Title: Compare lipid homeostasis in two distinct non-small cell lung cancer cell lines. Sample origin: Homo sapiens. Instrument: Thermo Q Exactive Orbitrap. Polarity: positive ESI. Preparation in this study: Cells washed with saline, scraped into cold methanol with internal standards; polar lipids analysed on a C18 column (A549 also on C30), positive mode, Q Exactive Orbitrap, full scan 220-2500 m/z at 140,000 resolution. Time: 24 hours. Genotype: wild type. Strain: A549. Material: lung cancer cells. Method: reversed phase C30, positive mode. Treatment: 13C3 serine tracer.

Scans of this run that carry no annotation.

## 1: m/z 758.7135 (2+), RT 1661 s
mz,RA
58.065,12
74.096,100
76.941,3
105.070,30
117.070,7
122.096,5
131.085,9
240.740,3
244.169,3
261.315,3
284.765,4
355.299,4
367.123,3
372.911,3
384.325,41
386.342,12
401.350,27
412.358,5
414.372,47
431.397,7
447.330,3
642.409,3

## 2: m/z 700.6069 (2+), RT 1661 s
mz,RA
55.018,12
95.085,10
105.070,100
106.073,13
115.020,9
117.069,14
122.096,21
131.086,29
143.016,23
145.100,10
185.966,9
382.311,20
383.313,20
384.325,72
385.329,53
386.341,69
399.336,14
400.342,15
401.359,37
402.355,28
403.365,13
664.579,12

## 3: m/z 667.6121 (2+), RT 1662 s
mz,RA
100.112,49
101.115,10
105.070,88
117.070,15
117.139,11
122.096,9
131.085,19
145.101,6
355.300,6
365.360,6
366.363,5
367.373,6
381.384,14
382.387,31
383.393,29
384.326,48
384.401,34
385.405,23
386.341,100
401.353,5
631.623,5
649.651,37

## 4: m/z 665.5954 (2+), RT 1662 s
mz,RA
55.054,2
57.070,1
59.049,1
71.086,1
81.070,1
83.086,5
95.085,2
97.101,3
100.112,100
105.070,1
109.101,1
117.070,1
117.139,20
131.086,2
310.420,1
364.357,26
366.372,24
381.383,98
383.399,92
383.451,1
384.326,5
647.644,66

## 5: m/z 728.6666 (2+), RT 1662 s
mz,RA
60.081,4
61.989,3
100.112,5
103.270,4
105.070,39
117.070,15
122.096,5
131.085,14
139.321,4
145.101,6
159.115,5
290.407,4
355.299,14
384.326,100
386.342,35
401.353,53
403.370,5
647.633,9
665.599,7

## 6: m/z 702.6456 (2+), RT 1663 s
mz,RA
105.070,39
106.073,6
117.070,20
118.073,5
122.096,5
131.085,26
132.089,8
143.086,4
145.101,9
159.117,5
173.132,4
187.148,6
355.299,12
356.302,14
358.310,11
367.300,5
368.303,5
384.325,83
385.329,100
401.352,32
402.355,49
666.597,11

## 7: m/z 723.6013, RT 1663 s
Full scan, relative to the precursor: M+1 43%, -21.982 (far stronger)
mz,RA
56.010,2
59.049,3
59.061,3
95.045,2
117.091,2
392.394,2
402.348,2
484.219,3
495.266,3
640.597,3
723.599,100

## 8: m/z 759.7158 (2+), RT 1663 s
mz,RA
58.065,7
59.060,100
74.096,73
75.100,9
97.076,8
105.070,21
106.073,5
117.069,7
122.096,5
131.086,6
268.177,5
384.326,16
385.328,17
387.344,6
393.359,5
401.350,8
402.356,11
414.372,15
415.380,20
452.523,5
559.689,5
696.219,5

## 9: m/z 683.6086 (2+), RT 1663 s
mz,RA
95.086,6
100.112,69
101.115,23
105.070,42
117.070,21
117.139,11
131.085,26
145.101,10
159.117,5
173.132,6
355.299,15
364.357,8
365.360,18
366.364,15
367.299,6
381.383,38
382.387,92
383.389,60
384.325,100
386.341,6
401.352,32
647.634,75

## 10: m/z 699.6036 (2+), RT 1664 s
mz,RA
95.085,6
100.112,8
105.000,7
105.070,83
117.070,18
122.096,17
131.085,23
143.085,7
145.101,9
187.149,6
355.299,12
365.283,9
382.309,40
384.325,100
386.344,7
399.336,30
400.317,12
400.363,24
401.352,30
417.346,18
663.573,12
681.590,6

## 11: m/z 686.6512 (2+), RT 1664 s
mz,RA
81.070,4
105.070,82
106.073,17
117.070,12
118.073,3
122.096,10
131.085,17
132.089,5
145.101,5
173.132,3
355.297,7
356.302,9
368.302,3
384.326,38
385.329,54
386.341,90
387.344,100
401.352,10
402.355,16
403.368,10
404.371,16
668.609,3

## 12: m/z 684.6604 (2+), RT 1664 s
mz,RA
95.086,7
100.112,22
101.115,10
105.070,63
117.070,23
131.085,25
132.089,7
145.101,14
355.299,13
356.300,16
365.360,7
366.363,8
381.383,8
382.387,34
383.390,38
384.325,68
384.391,15
385.328,100
386.342,23
401.352,23
402.355,29
648.639,35

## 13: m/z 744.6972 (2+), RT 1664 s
mz,RA
58.065,4
59.060,11
60.056,6
60.081,14
81.070,3
105.070,45
117.070,9
122.096,6
131.085,9
145.101,4
201.164,3
355.299,9
367.297,3
382.308,3
384.325,67
386.341,100
399.336,5
400.358,4
401.352,33
403.367,24
663.579,3
667.612,11

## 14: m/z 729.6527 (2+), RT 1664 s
mz,RA
105.070,62
117.070,31
122.096,6
131.085,34
145.101,15
159.116,6
173.132,7
187.148,8
201.163,7
215.179,6
355.295,16
383.328,10
384.325,100
385.328,24
386.342,49
387.344,10
401.352,45
402.354,11
403.367,10
412.356,75
429.383,33
693.629,8

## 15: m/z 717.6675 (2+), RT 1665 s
mz,RA
105.070,97
117.070,20
122.096,24
131.085,24
145.101,12
159.116,6
355.299,16
359.313,8
372.325,31
382.310,22
384.326,100
385.329,31
386.341,32
387.345,36
399.338,26
400.318,18
401.352,41
402.355,11
404.371,8
417.347,36
663.576,10
668.616,8

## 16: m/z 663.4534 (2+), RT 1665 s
mz,RA
53.456,2
56.120,3
57.070,4
60.266,2
61.755,2
68.207,2
100.112,30
104.028,2
117.138,10
217.242,3
219.962,3
259.154,3
327.077,4
364.358,15
381.383,55
383.142,19
439.204,42
484.140,4
495.266,100
551.327,38
607.388,9
645.628,20

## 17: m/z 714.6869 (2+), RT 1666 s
mz,RA
58.065,4
105.070,65
106.073,4
117.070,5
122.096,7
131.086,7
145.100,3
355.300,2
358.309,5
384.326,18
385.329,14
386.341,100
387.344,4
401.351,5
402.354,3
403.367,16
414.372,22
415.376,34
431.397,4
432.402,5
544.394,3
622.482,2

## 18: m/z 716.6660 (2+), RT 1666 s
mz,RA
59.049,4
60.081,4
105.070,62
117.070,9
122.096,10
131.085,13
145.101,5
201.164,3
355.298,8
358.310,19
367.300,4
372.324,3
375.337,5
384.249,3
384.326,69
386.341,100
387.344,6
388.349,5
401.353,32
403.367,26
667.610,6
697.432,3

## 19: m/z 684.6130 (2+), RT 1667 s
mz,RA
100.112,29
101.115,11
105.070,51
106.073,10
117.070,18
122.096,9
131.086,26
132.089,11
145.101,11
355.299,11
356.304,15
366.363,9
381.382,10
382.386,35
383.391,42
384.326,78
384.391,14
385.329,100
386.339,17
401.351,22
402.355,35
648.636,46

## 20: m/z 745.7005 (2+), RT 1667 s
mz,RA
60.056,4
60.081,9
105.070,42
106.073,7
117.070,12
122.096,8
131.085,18
145.101,6
187.147,4
201.163,4
355.298,9
367.299,5
384.326,100
385.329,29
386.342,34
387.345,44
401.353,51
402.354,11
403.367,9
404.371,9
665.599,13
668.614,9

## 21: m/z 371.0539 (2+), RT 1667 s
mz,RA
55.054,2
57.070,5
71.085,6
84.081,2
91.057,3
101.060,12
111.044,18
116.968,43
118.983,3
129.054,24
134.978,3
147.065,12
152.989,3
159.015,2
184.856,3
195.036,100
199.189,2
268.950,7
310.995,6
325.329,3
329.007,4
329.157,2

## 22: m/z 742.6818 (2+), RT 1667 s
mz,RA
54.407,5
58.065,100
60.056,8
60.714,6
64.707,5
65.453,6
68.191,6
74.096,27
77.558,7
90.888,6
105.070,42
117.069,9
122.096,10
131.085,12
139.913,7
145.101,9
384.325,65
386.342,93
397.375,9
401.352,29
403.366,23
697.393,9

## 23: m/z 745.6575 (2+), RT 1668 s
mz,RA
59.060,6
60.056,5
60.081,8
105.070,45
106.073,7
117.070,14
122.096,6
131.085,13
145.101,6
173.131,4
355.299,13
367.298,6
384.326,100
385.329,32
386.341,33
387.344,44
401.354,52
402.355,18
403.366,6
404.370,10
665.595,14
668.611,6

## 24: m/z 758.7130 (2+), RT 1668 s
mz,RA
58.065,14
74.096,100
91.991,3
92.210,3
105.070,28
117.070,4
122.096,6
131.085,13
307.212,3
320.811,4
355.298,6
382.309,5
384.327,49
386.341,12
401.353,27
403.366,4
414.373,49
431.398,15
484.244,5
665.600,4
695.645,4
697.423,5

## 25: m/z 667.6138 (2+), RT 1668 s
mz,RA
95.085,5
100.112,50
101.115,14
105.070,92
117.070,11
117.139,12
122.096,9
131.086,18
145.101,7
355.299,8
365.361,8
366.365,8
367.374,9
381.382,17
382.387,28
383.393,29
384.326,44
384.402,27
385.406,21
386.341,100
403.364,5
649.651,49

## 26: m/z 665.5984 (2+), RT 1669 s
mz,RA
55.054,2
83.085,6
95.085,2
97.101,1
100.112,98
105.069,2
117.138,19
251.393,1
262.699,1
267.269,1
272.020,1
364.357,21
366.372,22
381.383,100
383.399,100
383.452,2
384.326,5
399.833,1
461.630,1
497.269,1
530.367,1
647.644,67

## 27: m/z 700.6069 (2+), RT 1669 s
mz,RA
55.018,15
105.070,100
106.073,14
117.070,18
122.096,30
131.086,32
143.016,19
174.138,12
358.311,14
382.309,17
383.314,20
384.324,76
385.328,67
386.342,73
399.335,20
400.324,12
401.359,42
402.354,20
418.348,18
418.788,11
617.206,12
664.586,11

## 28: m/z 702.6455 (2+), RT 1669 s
mz,RA
95.085,4
105.070,41
106.073,6
117.070,19
118.073,5
122.096,6
131.085,22
132.089,5
145.101,10
159.117,4
173.132,4
187.148,4
355.298,12
356.302,11
358.310,11
367.298,5
368.301,6
384.325,81
385.329,100
401.352,35
402.355,47
666.599,13

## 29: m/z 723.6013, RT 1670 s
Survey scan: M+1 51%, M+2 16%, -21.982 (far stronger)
mz,RA
59.049,5
59.061,5
79.036,2
176.076,2
224.995,2
272.119,2
381.383,2
537.904,2
723.600,100

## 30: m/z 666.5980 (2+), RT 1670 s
mz,RA
55.054,3
81.069,2
83.085,5
95.085,2
100.112,100
101.109,2
101.115,16
105.070,3
109.101,2
117.138,19
118.142,2
131.086,2
364.357,14
365.360,17
366.372,10
367.376,17
381.383,47
382.387,73
383.399,53
384.402,65
385.327,3
648.647,85
